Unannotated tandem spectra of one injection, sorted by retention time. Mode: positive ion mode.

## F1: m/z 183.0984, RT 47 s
```
	95.047:22
	96.056:36
	99.081:20
	100.947:19
	103.040:21
	112.076:17
	119.047:58
	123.044:60
	136.076:251
	138.063:22
	138.136:18
	153.984:22
	159.967:61
	164.966:17
	165.055:220
	165.106:21
	166.061:17
	183.099:1000
```

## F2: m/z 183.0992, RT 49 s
```
	85.062:31
	101.059:29
	119.049:35
	119.083:36
	123.042:34
	123.080:30
	124.951:25
	136.074:150
	137.077:30
	141.958:37
	147.045:39
	154.062:27
	159.969:97
	165.055:242
	165.092:85
	167.062:30
	167.139:24
	183.100:1000
```

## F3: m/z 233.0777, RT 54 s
```
	101.063:30
	111.081:31
	132.106:32
	151.076:54
	155.071:29
	157.118:29
	173.084:114
	179.085:26
	181.115:28
	182.090:28
	187.076:48
	195.095:31
	195.920:47
	208.975:33
	217.109:142
	217.142:47
	218.114:41
	233.081:1000
```

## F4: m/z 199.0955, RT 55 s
```
	95.048:124
	96.054:168
	113.057:158
	125.065:158
	143.103:103
	144.104:160
	145.053:171
	153.087:114
	155.076:111
	155.107:114
	163.058:168
	165.080:59
	181.083:290
	181.132:140
	199.094:1000
```

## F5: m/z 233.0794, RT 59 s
```
	85.032:41
	115.078:62
	117.077:32
	129.133:29
	155.068:39
	173.088:35
	179.105:28
	180.104:35
	181.090:51
	197.117:37
	199.021:31
	199.097:32
	204.102:31
	215.122:49
	217.105:462
	217.137:94
	231.169:43
	233.078:1000
```

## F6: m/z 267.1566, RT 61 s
```
	115.073:83
	153.051:125
	153.091:92
	177.016:89
	189.074:97
	191.127:90
	193.091:83
	195.106:116
	205.127:69
	207.096:69
	211.064:96
	213.053:107
	215.115:89
	220.048:72
	249.149:121
	251.177:156
	265.139:73
	267.154:1000
```

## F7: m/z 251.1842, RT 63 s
```
	99.041:190
	101.061:210
	116.077:174
	117.089:910
	119.054:197
	166.098:199
	167.069:222
	175.111:228
	179.079:206
	181.030:199
	193.124:215
	201.069:165
	215.143:190
	233.072:197
	233.118:373
	235.048:217
	235.105:333
	251.181:1000
```

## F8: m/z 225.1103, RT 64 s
```
	99.042:160
	103.060:94
	114.093:165
	121.098:104
	125.093:93
	133.097:132
	139.049:118
	152.044:89
	157.056:81
	161.074:82
	166.083:139
	167.074:83
	206.074:100
	207.061:114
	207.105:96
	209.083:97
	209.153:94
	225.112:1000
```

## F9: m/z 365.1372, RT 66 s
```
	147.077:160
	157.121:165
	175.140:127
	179.124:167
	183.099:160
	185.077:139
	188.071:819
	205.096:1000
	207.060:204
	229.118:126
	231.176:183
	261.160:127
	299.011:156
	299.073:136
	347.315:126
	349.268:375
	363.223:245
	365.141:833
```

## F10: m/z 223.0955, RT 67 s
```
	95.084:126
	101.057:135
	120.082:311
	127.110:99
	131.072:83
	139.124:105
	141.957:84
	162.105:103
	166.085:238
	167.089:125
	169.086:94
	177.104:103
	181.047:105
	189.041:99
	202.098:93
	205.042:89
	215.058:109
	223.096:1000
```

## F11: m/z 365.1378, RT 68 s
```
	123.082:115
	123.113:88
	157.119:157
	175.127:147
	181.084:121
	188.069:1000
	189.073:124
	205.099:423
	231.180:104
	249.106:97
	251.121:122
	253.091:125
	267.051:135
	336.788:112
	348.347:105
	349.256:144
	349.297:95
	365.139:889
```

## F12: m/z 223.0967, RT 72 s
```
	97.100:140
	120.079:170
	120.094:123
	121.083:108
	123.087:114
	125.090:101
	136.112:95
	159.100:101
	161.092:103
	163.068:81
	166.091:225
	177.107:147
	178.031:96
	187.090:119
	189.128:86
	205.111:79
	207.136:139
	223.095:1000
```

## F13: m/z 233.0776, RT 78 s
```
	99.040:32
	103.036:22
	116.065:26
	129.054:22
	151.076:25
	155.073:25
	161.105:39
	173.082:72
	181.086:28
	186.169:31
	191.137:29
	193.082:21
	199.121:21
	217.107:160
	217.147:135
	218.145:31
	231.176:31
	233.079:1000
```

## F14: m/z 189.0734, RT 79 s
```
	117.067:40
	118.064:197
	120.066:32
	143.069:47
	144.080:417
	146.060:1000
	147.063:103
	153.090:45
	155.106:57
	170.061:119
	171.064:33
	173.075:31
	179.086:41
	189.075:230
```

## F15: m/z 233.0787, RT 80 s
```
	95.048:60
	129.056:45
	155.064:37
	157.091:70
	173.082:42
	174.084:34
	179.109:34
	181.082:55
	188.070:42
	189.092:35
	193.136:41
	199.103:57
	215.128:61
	217.108:435
	217.140:161
	218.113:77
	224.083:39
	233.080:1000
```

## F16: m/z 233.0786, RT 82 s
```
	115.072:31
	127.073:45
	131.070:50
	139.073:40
	155.145:65
	173.043:45
	175.114:48
	196.918:24
	197.115:27
	203.149:50
	204.154:42
	207.048:54
	214.076:40
	215.128:68
	217.109:259
	217.152:47
	233.077:1000
```

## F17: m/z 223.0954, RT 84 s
```
	95.059:100
	97.064:81
	120.080:113
	127.074:111
	127.110:88
	131.070:73
	139.114:84
	161.094:74
	164.018:125
	167.068:59
	205.054:69
	205.087:93
	206.947:57
	207.086:56
	207.143:49
	217.069:50
	217.087:67
	223.096:1000
```

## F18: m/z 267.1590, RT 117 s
```
	95.046:77
	117.088:69
	120.080:53
	136.062:52
	139.039:73
	151.121:55
	156.046:59
	167.105:70
	186.129:54
	191.108:62
	193.087:76
	209.117:86
	233.169:53
	249.085:63
	249.114:95
	249.146:161
	251.150:78
	267.159:1000
```

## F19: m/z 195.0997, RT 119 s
```
	89.063:121
	99.080:98
	135.045:111
	135.115:144
	137.078:127
	138.066:214
	139.073:119
	149.096:285
	157.104:103
	169.082:131
	176.857:92
	177.016:129
	177.106:120
	177.137:161
	177.985:120
	192.038:177
	193.054:107
	195.100:1000
```

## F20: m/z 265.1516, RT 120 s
```
	98.068:66
	101.057:57
	120.081:570
	120.104:67
	139.039:55
	163.014:76
	166.092:124
	167.138:66
	177.123:54
	189.087:70
	205.081:59
	207.141:94
	221.120:58
	221.158:66
	229.135:69
	247.131:95
	249.172:61
	265.148:1000
```

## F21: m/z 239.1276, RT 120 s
```
	99.040:91
	105.034:309
	123.037:116
	126.053:115
	127.088:115
	135.084:121
	141.053:112
	149.092:133
	157.119:107
	163.073:150
	181.048:85
	189.013:96
	197.043:107
	220.072:90
	221.072:124
	221.138:117
	223.169:134
	239.124:1000
```

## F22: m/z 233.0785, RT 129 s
```
	97.062:95
	127.075:41
	140.112:43
	149.000:55
	151.043:47
	157.084:65
	158.088:42
	174.149:43
	179.114:59
	181.093:51
	188.127:44
	197.110:50
	198.087:51
	199.093:52
	217.107:256
	217.136:61
	223.101:47
	233.078:1000
```

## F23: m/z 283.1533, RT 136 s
```
	96.054:49
	99.042:87
	114.092:46
	140.073:53
	143.107:69
	164.104:51
	165.099:53
	179.112:54
	183.106:65
	189.090:68
	209.118:47
	225.116:50
	236.177:80
	239.136:46
	265.098:98
	265.140:115
	267.153:139
	283.151:1000
```

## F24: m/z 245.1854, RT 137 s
```
	86.095:295
	95.047:63
	99.043:177
	109.068:72
	135.078:83
	151.082:69
	151.112:75
	153.091:192
	163.072:73
	169.120:162
	193.123:153
	209.118:143
	211.096:75
	211.133:932
	212.145:60
	227.129:141
	229.142:391
	245.186:1000
```

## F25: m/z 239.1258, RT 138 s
```
	101.057:151
	105.034:148
	106.049:170
	117.090:269
	124.055:172
	135.079:145
	137.090:167
	141.094:180
	155.106:148
	160.097:153
	163.073:1000
	175.037:176
	192.063:164
	193.135:200
	221.131:176
	222.136:170
	223.101:153
	239.124:954
```

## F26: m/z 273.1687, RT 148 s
```
	98.087:53
	153.088:67
	160.063:84
	166.103:57
	181.093:53
	183.105:89
	200.072:57
	203.108:62
	219.100:73
	221.122:60
	237.110:104
	237.146:57
	239.130:58
	255.154:60
	256.126:84
	257.138:125
	257.287:51
	273.169:1000
```

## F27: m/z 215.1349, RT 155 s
```
	109.066:70
	111.078:74
	117.092:99
	139.075:70
	154.125:77
	155.102:164
	171.099:75
	176.079:86
	179.107:158
	182.094:68
	187.090:65
	188.089:89
	197.116:188
	198.117:82
	199.069:79
	199.100:107
	199.129:83
	215.133:1000
```

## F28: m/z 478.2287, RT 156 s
```
	97.026:220
	107.047:551
	115.038:572
	133.048:1000
	149.057:254
	149.095:395
	203.070:300
	209.116:318
	215.105:233
	233.118:220
	245.117:287
	281.135:218
	293.139:223
	295.106:468
	329.157:255
	459.274:325
	476.245:246
	478.229:250
```

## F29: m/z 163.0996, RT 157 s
```
	85.031:223
	103.053:130
	105.035:238
	109.986:159
	119.085:171
	122.095:105
	125.985:100
	131.051:192
	135.048:135
	135.078:130
	136.104:71
	140.033:173
	147.079:146
	160.077:183
	163.101:1000
```

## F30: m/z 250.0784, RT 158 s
```
	85.031:144
	97.030:106
	107.047:348
	117.092:221
	144.090:93
	165.090:185
	173.114:104
	175.092:116
	175.117:111
	193.061:416
	215.139:127
	217.149:102
	219.017:209
	223.062:101
	231.124:266
	237.037:146
	241.086:118
	250.077:1000
```

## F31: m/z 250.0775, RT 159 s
```
	101.060:114
	139.110:124
	167.106:381
	175.094:320
	184.052:128
	185.118:142
	191.105:283
	193.063:207
	213.113:555
	214.117:118
	215.131:166
	217.150:141
	223.066:137
	231.100:284
	231.123:765
	233.114:139
	237.029:178
	250.076:1000
```

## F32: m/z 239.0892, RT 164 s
```
	112.077:18
	117.097:29
	121.064:22
	126.054:19
	131.084:17
	133.083:24
	137.064:20
	163.076:75
	183.103:17
	189.088:24
	208.066:18
	217.071:22
	220.043:23
	220.102:38
	221.122:29
	222.108:17
	222.132:18
	239.089:1000
```

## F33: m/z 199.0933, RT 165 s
```
	97.071:203
	121.098:156
	124.118:136
	135.089:147
	137.099:188
	140.047:192
	147.082:197
	153.093:238
	155.063:281
	159.971:128
	163.114:278
	165.095:130
	180.079:130
	181.085:216
	181.123:192
	183.097:264
	183.146:131
	199.094:1000
```

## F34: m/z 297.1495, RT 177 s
```
	132.058:94
	133.064:144
	151.036:103
	153.093:94
	181.052:122
	205.071:89
	209.099:103
	211.075:245
	219.080:126
	221.094:84
	223.076:205
	233.094:90
	237.093:405
	251.109:84
	261.124:288
	279.137:1000
	280.138:227
	295.164:438
```

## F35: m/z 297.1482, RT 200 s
```
	95.084:156
	107.048:320
	133.064:1000
	177.093:86
	191.106:354
	211.076:176
	219.078:109
	223.075:211
	223.109:93
	225.091:91
	237.092:398
	261.125:181
	277.159:101
	279.142:582
	279.193:146
	280.141:236
	295.165:366
	297.151:727
```

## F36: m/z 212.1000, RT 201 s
```
	105.033:314
	149.059:1000
	150.063:111
```

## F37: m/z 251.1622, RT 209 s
```
	95.088:46
	99.044:46
	118.093:42
	121.063:70
	125.057:47
	131.085:56
	133.101:51
	157.102:43
	163.073:53
	170.095:53
	175.124:51
	177.090:42
	193.120:44
	193.143:59
	228.148:65
	230.050:63
	234.154:59
	251.161:1000
```

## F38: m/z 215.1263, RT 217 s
```
	95.087:173
	119.082:83
	123.078:114
	124.089:68
	145.073:71
	145.104:94
	151.078:77
	155.067:151
	155.111:76
	170.118:72
	173.077:81
	178.076:79
	181.121:109
	182.126:64
	197.118:115
	199.116:82
	199.137:148
	215.125:1000
```

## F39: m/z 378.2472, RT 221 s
```
	99.045:909
	109.067:683
	123.082:360
	143.107:678
	161.054:317
	195.093:320
	203.069:504
	227.126:456
	248.102:406
	277.177:350
	279.188:406
	331.150:627
	343.175:328
	343.210:1000
	344.219:670
	359.167:587
	360.208:330
	361.236:343
```

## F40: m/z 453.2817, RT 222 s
```
	139.080:15
	175.109:14
	193.160:18
	205.121:19
	207.143:26
	225.107:14
	245.144:17
	251.129:14
	293.134:18
	363.171:17
	399.207:15
	419.236:20
	433.249:30
	434.258:17
	435.267:61
	436.267:16
	451.265:402
	453.282:1000
```

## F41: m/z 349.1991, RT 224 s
```
	93.073:55
	99.079:116
	123.079:47
	125.095:117
	185.066:39
	189.111:102
	207.098:50
	211.134:46
	273.147:48
	312.180:39
	313.167:213
	314.164:56
	331.180:42
	331.242:37
	333.298:40
	347.185:70
	347.257:38
	349.197:1000
```

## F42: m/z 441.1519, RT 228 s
```
	111.083:49
	123.115:68
	153.092:56
	167.069:64
	175.136:90
	183.104:95
	193.015:48
	209.162:52
	215.122:108
	225.139:86
	235.137:50
	245.112:83
	280.139:52
	397.157:62
	423.213:81
	438.258:52
	439.261:285
	441.153:1000
```

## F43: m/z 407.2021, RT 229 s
```
	99.083:42
	117.093:55
	135.085:36
	141.090:52
	169.088:34
	183.096:37
	213.122:51
	249.117:47
	251.125:344
	252.132:75
	265.141:35
	275.123:35
	291.161:32
	293.137:124
	371.209:37
	373.188:35
	405.227:133
	407.203:1000
```

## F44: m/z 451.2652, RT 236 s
```
	125.094:35
	135.081:44
	191.104:35
	207.116:36
	227.131:76
	245.139:93
	249.146:55
	263.135:43
	335.183:66
	351.236:37
	413.215:63
	415.242:47
	431.225:52
	432.229:77
	435.272:43
	449.214:96
	449.251:390
	451.266:1000
```

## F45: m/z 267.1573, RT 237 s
```
	95.085:67
	101.057:70
	112.082:55
	123.082:79
	127.074:72
	149.138:59
	155.102:51
	177.134:50
	204.111:55
	209.117:74
	231.159:71
	232.136:53
	236.091:58
	247.077:57
	249.147:174
	251.132:51
	251.207:57
	267.156:1000
```

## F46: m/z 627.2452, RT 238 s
```
	149.060:139
	151.041:114
	163.070:67
	167.070:185
	177.054:143
	181.050:132
	181.085:95
	191.069:187
	193.084:69
	209.081:1000
	210.084:70
	235.102:102
	313.089:110
	393.189:99
	417.150:150
	418.154:100
	625.306:72
	625.359:90
```

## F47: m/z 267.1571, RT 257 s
```
	97.064:41
	101.061:47
	113.057:51
	115.075:72
	117.090:46
	125.059:45
	133.063:39
	163.108:44
	165.133:48
	169.126:39
	175.162:69
	191.143:47
	205.166:40
	231.157:69
	249.148:113
	250.159:75
	251.190:72
	267.156:1000
```

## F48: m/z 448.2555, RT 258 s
```
	91.053:178
	95.087:244
	125.094:220
	127.112:321
	173.082:261
	217.108:206
	227.128:1000
	228.129:206
	243.125:177
	291.147:184
	349.198:213
	393.261:657
	411.270:525
	413.216:955
	431.238:198
	433.205:769
	434.211:249
	446.280:193
```

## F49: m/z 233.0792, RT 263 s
```
	97.041:24
	101.076:20
	134.993:22
	152.149:34
	155.066:19
	173.080:13
	173.117:30
	181.123:32
	190.991:22
	197.132:24
	197.143:32
	203.065:19
	215.163:25
	216.846:16
	217.108:61
	217.135:71
	223.059:24
	233.079:1000
```

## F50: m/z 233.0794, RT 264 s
```
	97.061:69
	111.044:70
	123.081:52
	125.095:188
	153.085:51
	173.080:59
	175.107:45
	181.115:61
	191.146:82
	199.131:51
	215.136:105
	217.099:59
	217.144:400
	218.044:46
	218.150:53
	223.031:43
	231.052:54
	233.079:1000
```

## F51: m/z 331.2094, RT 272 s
```
	123.041:51
	127.076:57
	132.055:56
	137.061:134
	149.060:841
	150.063:62
	163.112:43
	167.066:84
	189.114:221
	205.122:43
	257.076:47
	267.160:83
	275.201:47
	293.216:48
	295.193:57
	295.238:42
	296.231:44
	331.207:1000
```

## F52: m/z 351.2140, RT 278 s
```
	99.043:33
	124.119:25
	125.095:25
	139.113:49
	141.090:27
	143.067:27
	159.101:43
	191.152:26
	196.143:26
	211.136:27
	245.128:30
	267.166:28
	278.168:26
	293.178:29
	333.205:47
	349.198:159
	349.231:27
	351.212:1000
```

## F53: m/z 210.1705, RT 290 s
```
	99.042:163
	100.100:505
	101.065:96
	105.033:246
	111.046:112
	117.089:130
	123.104:109
	131.001:127
	137.095:151
	145.009:101
	149.061:1000
	149.136:149
	150.065:188
	152.121:118
	153.092:191
	175.110:196
	191.131:180
	193.134:101
```

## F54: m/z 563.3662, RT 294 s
```
	167.069:68
	175.098:73
	177.054:160
	213.111:93
	227.127:139
	371.148:229
	383.202:70
	387.205:75
	401.221:134
	447.267:101
	465.285:58
	527.314:66
	528.322:56
	543.286:107
	560.300:71
	561.269:67
	561.338:423
	563.364:1000
```

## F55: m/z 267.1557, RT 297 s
```
	93.066:56
	105.071:55
	107.084:102
	113.097:47
	117.090:47
	121.064:63
	136.085:62
	163.150:48
	189.125:68
	195.134:49
	196.122:47
	205.120:56
	209.152:56
	223.134:56
	249.139:132
	250.215:52
	251.184:66
	267.156:1000
```

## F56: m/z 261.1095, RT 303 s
```
	111.044:88
	124.081:55
	127.076:87
	147.083:64
	161.129:57
	167.103:53
	172.125:78
	179.110:41
	183.098:43
	185.119:54
	193.045:48
	199.132:155
	207.140:85
	225.151:115
	227.164:198
	243.166:115
	258.208:45
	261.113:1000
```

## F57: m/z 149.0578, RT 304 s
```
	89.939:67
	105.033:445
	149.060:1000
```

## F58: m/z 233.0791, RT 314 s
```
	115.977:45
	143.107:35
	150.139:46
	151.076:40
	151.113:22
	158.123:34
	173.078:58
	176.104:50
	179.160:49
	193.041:44
	215.108:17
	215.175:27
	217.072:32
	217.106:129
	217.139:30
	233.079:1000
```

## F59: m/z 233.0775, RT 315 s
```
	85.101:33
	105.074:48
	155.111:56
	165.086:31
	179.000:31
	191.967:30
	197.114:28
	200.092:49
	215.138:52
	216.129:28
	217.111:85
	217.143:58
	233.077:1000
```

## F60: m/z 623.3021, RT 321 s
```
	99.044:21
	197.120:22
	209.080:61
	245.141:70
	249.146:23
	415.238:26
	435.203:65
	437.213:32
	437.255:34
	585.328:24
	605.362:22
	607.383:23
	613.297:23
	620.329:22
	620.389:49
	621.309:47
	621.360:87
	623.305:1000
```

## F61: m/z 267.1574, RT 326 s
```
	107.087:53
	123.081:70
	134.103:41
	139.111:51
	178.056:40
	195.143:49
	203.179:49
	223.215:40
	229.220:53
	238.243:39
	249.145:79
	249.175:74
	249.209:49
	251.196:54
	252.198:40
	265.139:57
	265.175:54
	267.156:1000
```

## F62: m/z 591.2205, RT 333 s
```
	137.056:427
	203.110:486
	227.129:846
	247.064:417
	289.146:366
	311.126:496
	337.105:1000
	385.217:358
	386.230:333
	387.234:403
	415.231:351
	555.314:343
	573.349:342
	575.285:516
	588.386:388
	589.305:393
	589.361:759
	589.399:536
```

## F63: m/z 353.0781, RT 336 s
```
	99.044:232
	111.081:226
	123.081:117
	128.065:110
	151.077:106
	151.110:100
	165.085:117
	167.107:136
	239.205:116
	259.173:99
	261.219:119
	281.181:97
	333.140:109
	333.246:111
	335.216:143
	337.109:290
	351.214:389
	353.077:1000
```

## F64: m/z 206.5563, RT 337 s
```
	105.032:1000
	106.036:102
	109.098:59
	113.122:95
	115.073:81
	135.082:50
	151.109:70
	165.128:57
	179.001:351
	184.005:109
	187.108:49
	189.121:89
	196.047:39
	196.126:100
	197.014:357
	198.011:99
	204.052:255
```

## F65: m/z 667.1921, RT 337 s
```
	123.043:37
	165.096:35
	193.122:43
	227.128:35
	337.105:230
	338.110:76
	350.198:45
	351.119:45
	351.215:115
	353.079:1000
	354.082:170
	355.080:88
	508.256:30
	647.443:32
	664.402:33
	665.308:32
	665.354:79
	665.406:72
```

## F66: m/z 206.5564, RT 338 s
```
	87.041:160
	93.068:152
	105.035:1000
	160.985:76
	178.999:116
	184.007:132
	189.003:70
	189.104:154
	195.051:124
	197.011:119
	203.074:144
	205.014:108
```

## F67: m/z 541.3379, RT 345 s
```
	97.102:221
	125.097:312
	143.106:217
	189.113:339
	227.128:428
	229.142:339
	333.164:192
	337.102:649
	369.227:497
	399.236:513
	505.357:202
	507.365:203
	522.345:195
	523.337:274
	525.321:185
	539.309:462
	539.344:454
	541.334:1000
```

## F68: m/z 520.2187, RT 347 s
```
	105.034:191
	106.049:96
	137.100:74
	149.060:1000
	150.061:90
	193.086:223
	253.141:91
	293.102:232
	337.106:88
	337.133:195
	338.129:79
	360.272:69
	503.197:74
	517.319:158
	517.385:83
	518.323:122
	518.388:85
	520.219:106
```

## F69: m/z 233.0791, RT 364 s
```
	164.936:25
	175.057:53
	176.082:73
	185.100:44
	199.095:34
	203.055:52
	215.131:95
	217.109:58
	233.078:1000
```

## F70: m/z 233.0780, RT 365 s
```
	111.117:46
	135.116:38
	155.071:51
	157.089:89
	171.133:38
	173.078:34
	174.112:44
	175.112:53
	179.100:39
	189.122:51
	199.129:59
	215.126:20
	215.165:35
	215.184:36
	217.110:82
	217.144:27
	217.195:19
	233.080:1000
```

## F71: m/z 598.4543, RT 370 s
```
	99.084:75
	115.074:102
	157.122:264
	158.124:91
	175.131:106
	227.126:135
	399.237:83
	517.371:145
	518.376:72
	559.282:113
	560.283:161
	561.296:94
	564.389:77
	581.425:321
	582.417:70
	582.445:79
	595.356:111
	598.453:1000
```

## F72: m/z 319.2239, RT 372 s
```
	105.073:46
	109.066:45
	133.084:53
	152.070:56
	169.126:51
	203.121:42
	211.204:73
	216.981:51
	251.111:45
	255.235:42
	267.150:41
	299.312:43
	301.207:141
	302.214:55
	303.201:42
	317.185:45
	317.213:58
	319.224:1000
```

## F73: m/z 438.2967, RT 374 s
```
	105.071:102
	149.094:87
	187.113:117
	191.106:130
	199.144:89
	229.153:85
	239.157:89
	266.287:643
	267.294:205
	284.293:223
	301.214:119
	305.240:123
	381.678:110
	395.251:158
	405.265:104
	419.276:84
	421.304:99
	438.298:1000
```

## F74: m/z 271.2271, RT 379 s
```
	83.080:273
	97.060:279
	107.085:311
	122.105:251
	123.113:319
	139.115:254
	155.105:390
	179.144:231
	187.103:265
	195.183:234
	207.213:886
	217.193:311
	227.126:379
	233.193:268
	235.208:1000
	252.241:262
	253.208:795
	255.225:618
```

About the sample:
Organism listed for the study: Homo sapiens
Instrument: maXis
Preparation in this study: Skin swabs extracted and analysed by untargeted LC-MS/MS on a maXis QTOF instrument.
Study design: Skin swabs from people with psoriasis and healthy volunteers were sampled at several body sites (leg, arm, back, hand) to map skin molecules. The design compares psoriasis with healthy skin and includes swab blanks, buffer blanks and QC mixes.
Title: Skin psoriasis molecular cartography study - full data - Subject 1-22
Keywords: Skin, Psoriasis
